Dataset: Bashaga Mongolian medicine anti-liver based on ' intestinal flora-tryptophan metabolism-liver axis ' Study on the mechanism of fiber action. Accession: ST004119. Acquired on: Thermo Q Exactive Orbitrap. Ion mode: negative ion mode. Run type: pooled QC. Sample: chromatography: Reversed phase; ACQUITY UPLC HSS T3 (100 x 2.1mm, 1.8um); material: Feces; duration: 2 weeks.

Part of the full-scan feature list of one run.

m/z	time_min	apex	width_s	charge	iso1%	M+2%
122.8930	0.88	5.3e5	11	-	-	-
209.9485	0.95	7.8e6	6	-	-	-
211.9460	0.95	1.1e6	8	-	-	-
275.9058	0.99	8.3e5	13	-	-	-
158.9776	1.02	2.0e7	15	1	2	14
386.9394	1.02	1.9e7	10	1	41	39
402.9168	1.02	9.5e6	10	1	28	24
306.9392	1.02	8.4e6	8	1	24	27
175.9678	1.02	4.7e6	10	1	9	13
500.9198	1.02	3.9e6	8	-	-	-
516.8970	1.02	3.9e6	8	-	-	-
174.9552	1.02	3.8e6	15	1	3	-
472.9247	1.02	3.8e6	8	-	-	-
130.9825	1.02	3.4e6	13	1	3	14
192.9581	1.02	2.8e6	15	1	12	13
474.9224	1.02	2.3e6	8	-	-	-
358.9444	1.02	2.1e6	8	1	38	38
403.9295	1.02	1.8e6	8	-	-	-
114.9875	1.02	1.6e6	12	1	14	13
419.9074	1.02	1.2e6	8	1	25	-
278.9442	1.02	1.1e6	8	1	29	29
532.8745	1.02	9.4e5	8	-	-	-
418.8944	1.02	9.2e5	8	1	14	28
404.9306	1.02	8.3e5	8	-	-	-
405.9274	1.02	8.0e5	8	1	30	15
289.9371	1.02	7.9e5	10	-	-	-
146.9601	1.02	7.7e5	15	-	-	-
279.9204	1.02	6.0e5	8	-	-	-
293.9441	1.02	5.6e5	8	-	-	-
476.9199	1.02	5.3e5	8	1	29	-
272.9590	1.05	6.5e7	10	1	30	28
289.9491	1.05	3.2e7	10	1	26	26
288.9365	1.05	9.6e6	10	1	9	14
244.9638	1.05	7.8e6	10	1	23	27
261.9541	1.05	4.1e6	10	1	23	24
159.9783	1.05	2.6e6	15	1	12	5
262.9301	1.05	2.2e6	10	1	25	60
305.9265	1.05	1.6e6	10	-	-	-
276.9539	1.05	1.1e6	10	-	-	-
132.9223	1.05	6.2e5	12	-	-	-
115.9194	1.09	2.5e6	12	-	-	-
226.9656	1.12	8.9e6	6	1	11	13
242.9395	1.12	4.8e6	6	-	-	-
294.9533	1.12	2.3e6	6	-	-	-
508.8692	1.12	1.3e6	6	-	-	-
340.9463	1.12	6.7e5	6	-	-	-
259.0786	1.12	6.4e5	8	-	-	-
362.9410	1.12	5.6e5	6	-	-	-
492.8954	1.12	5.2e5	11	-	-	-
112.9844	1.16	4.2e6	9	-	-	-
394.8887	1.16	4.0e6	6	-	-	-
128.9584	1.16	3.4e6	9	-	-	-
412.8606	1.16	8.1e5	6	-	-	-
235.9259	1.16	6.4e5	11	-	-	-
427.8534	1.16	6.2e5	9	-	-	-
129.9747	1.20	1.0e6	9	-	-	-
154.0613	1.20	5.5e5	11	-	-	-
145.0609	1.27	5.8e5	10	-	-	-
197.8073	1.30	3.3e7	8	1	2	48
195.8103	1.30	2.7e7	8	1	2	-
134.8935	1.30	6.5e6	6	-	-	-
160.8410	1.30	5.5e6	8	-	-	-
162.8381	1.30	5.3e6	8	-	-	-
278.9813	1.30	4.1e6	6	-	-	-
226.0387	1.30	3.8e6	10	1	9	-
201.8014	1.30	3.1e6	8	-	-	-
424.0315	1.30	3.0e6	6	-	-	-
136.8905	1.30	2.1e6	10	-	-	-
128.0341	1.30	1.8e6	10	-	-	-
164.8351	1.30	1.6e6	8	-	-	-
193.8149	1.30	1.6e6	8	-	-	-
214.0482	1.30	1.5e6	10	-	-	-
267.9443	1.30	9.4e5	12	-	-	-
273.0382	1.30	7.8e5	10	-	-	-
241.0116	1.30	7.7e5	10	-	-	-
207.8362	1.30	7.1e5	8	-	-	-
135.8937	1.30	7.0e5	10	-	-	-
260.0347	1.30	6.9e5	10	-	-	-
108.9007	1.30	6.1e5	8	-	-	-
125.8720	1.30	5.7e5	8	-	-	-
110.8977	1.30	5.4e5	8	-	-	-
238.0485	1.30	5.4e5	6	-	-	-
124.0062	1.30	5.4e5	10	-	-	-
215.0323	1.33	4.5e7	8	1	7	34
146.0448	1.33	1.2e7	10	1	5	-
193.0347	1.33	9.8e6	8	1	6	-
174.0875	1.33	6.7e6	8	-	-	-
245.0431	1.33	4.8e6	8	-	-	-
131.0814	1.33	4.7e6	8	1	6	-
195.0503	1.33	3.2e6	10	1	7	-
243.0178	1.33	1.4e6	10	-	-	-
155.0009	1.33	1.4e6	8	-	-	-
247.0402	1.33	1.2e6	6	-	-	-
259.0128	1.33	7.5e5	10	-	-	-
275.0539	1.33	7.4e5	8	-	-	-
205.8391	1.33	6.7e5	8	-	-	-
394.0206	1.33	6.7e5	8	-	-	-
209.0661	1.33	6.0e5	8	-	-	-
185.0119	1.33	5.3e5	8	-	-	-
256.0593	1.37	1.5e7	8	1	8	32
347.0750	1.37	6.2e6	6	1	12	30
213.0070	1.37	1.7e6	10	-	-	-
113.0232	1.37	1.7e6	16	1	5	-
324.0936	1.37	1.5e6	8	1	13	-
225.0071	1.37	1.5e6	19	1	6	7
182.9961	1.37	1.3e6	8	-	-	-
211.0008	1.37	9.3e5	8	-	-	-
225.0612	1.37	9.1e5	12	1	7	-
222.9914	1.37	6.6e5	14	-	-	-
315.0140	1.37	6.2e5	8	-	-	-
197.0119	1.40	3.6e6	10	1	4	-
175.0240	1.40	3.2e6	14	-	-	-
273.9105	1.40	2.6e6	8	-	-	-
170.9960	1.40	1.5e6	8	-	-	-
275.9074	1.40	1.5e6	8	-	-	-
149.0445	1.40	1.3e6	14	-	-	-
131.0339	1.40	1.1e6	17	-	-	-
311.8842	1.40	7.4e5	6	-	-	-
309.8871	1.40	7.2e5	6	-	-	-
316.0708	1.40	6.1e5	10	-	-	-
377.0857	1.44	3.8e7	8	1	14	31
308.0988	1.44	8.6e6	8	1	10	-
116.9273	1.44	8.3e6	79	-	-	-
179.0553	1.44	6.9e6	19	1	7	1
227.0227	1.44	3.2e6	12	1	6	4
101.0231	1.44	2.1e6	10	1	5	-
516.2046	1.44	2.1e6	8	-	-	-
459.0451	1.44	2.0e6	12	1	23	12
437.0971	1.44	1.7e6	8	-	-	-
488.1623	1.44	1.6e6	8	-	-	-
209.0120	1.44	1.5e6	10	-	-	-
300.0395	1.44	1.5e6	10	-	-	-
431.1043	1.44	1.4e6	12	1	15	-
517.1410	1.44	1.1e6	10	1	18	-
143.0339	1.44	1.1e6	17	1	9	-
117.9275	1.44	9.7e5	77	-	-	-
481.1235	1.44	9.3e5	6	-	-	-
535.1518	1.44	8.1e5	6	-	-	-
465.9738	1.44	7.4e5	12	-	-	-
650.2150	1.44	7.3e5	8	-	-	-
498.1149	1.44	7.2e5	8	-	-	-
467.9706	1.44	6.0e5	12	-	-	-
719.2010	1.44	5.6e5	6	-	-	-
404.1046	1.47	1.5e7	13	1	14	3
341.1090	1.47	1.2e7	10	1	13	3
161.0447	1.47	1.1e7	12	1	6	1
387.1147	1.47	1.0e7	10	1	13	3
221.0663	1.47	4.1e6	10	1	8	-
683.2248	1.47	2.4e6	8	1	27	-
185.0214	1.47	2.1e6	12	1	5	-
484.0159	1.47	1.9e6	10	1	15	-
527.1384	1.47	1.7e6	6	-	-	-
119.0338	1.47	1.7e6	17	1	5	-
736.1364	1.47	1.5e6	8	-	-	-
281.0879	1.47	1.4e6	10	-	-	-
263.0774	1.47	1.2e6	12	1	11	-
447.1357	1.47	1.1e6	8	-	-	-
441.0340	1.47	1.0e6	10	1	23	13
439.0749	1.47	1.0e6	10	1	19	-
241.0022	1.47	8.6e5	17	-	-	-
181.0169	1.47	6.8e5	10	-	-	-
549.1675	1.50	5.9e6	11	1	22	6
503.1622	1.50	4.2e6	11	1	19	4
283.0784	1.50	3.5e6	13	1	9	-
357.1042	1.50	1.9e6	11	1	16	-
539.1390	1.50	1.4e6	13	1	19	28
311.0986	1.50	1.4e6	11	1	11	-
519.1570	1.50	1.2e6	11	1	20	-
266.0883	1.50	9.5e5	12	1	13	-
220.0823	1.50	9.5e5	15	-	-	-
194.9963	1.50	8.6e5	11	-	-	-
621.0974	1.50	7.9e5	11	1	34	-
417.1253	1.50	6.9e5	8	-	-	-
207.0505	1.50	6.6e5	8	-	-	-
579.1782	1.50	6.6e5	8	-	-	-
428.1409	1.50	6.4e5	11	-	-	-
383.1197	1.50	5.7e5	11	1	16	-
589.1623	1.50	5.5e5	9	1	22	-
237.0663	1.50	5.4e5	9	-	-	-
566.1574	1.54	2.5e6	11	1	18	8
374.0943	1.54	1.3e6	13	1	13	-
235.0457	1.54	1.2e6	9	-	-	-
177.0397	1.54	1.0e6	15	-	-	-
665.2147	1.54	9.9e5	13	1	26	-
459.1361	1.54	8.9e5	9	1	20	-
445.1316	1.54	7.7e5	13	1	13	-
217.0826	1.54	6.8e5	9	-	-	-
483.1357	1.54	5.9e5	11	1	19	-
711.2200	1.54	5.9e5	9	1	27	-
243.8992	1.72	2.4e6	28	-	-	-
245.8947	1.76	9.0e5	28	1	4	15
222.8296	1.90	9.6e5	30	-	-	-
224.8266	1.90	9.4e5	30	-	-	-
249.8488	1.90	5.9e5	28	-	-	-
197.8074	1.94	1.2e6	33	1	3	-
195.8103	1.94	9.2e5	33	-	-	-
350.1094	2.09	6.2e5	24	1	16	-
145.0132	2.12	1.7e6	11	1	5	-
202.0286	2.12	6.8e5	9	-	-	-
134.0462	2.16	4.1e6	8	1	5	-
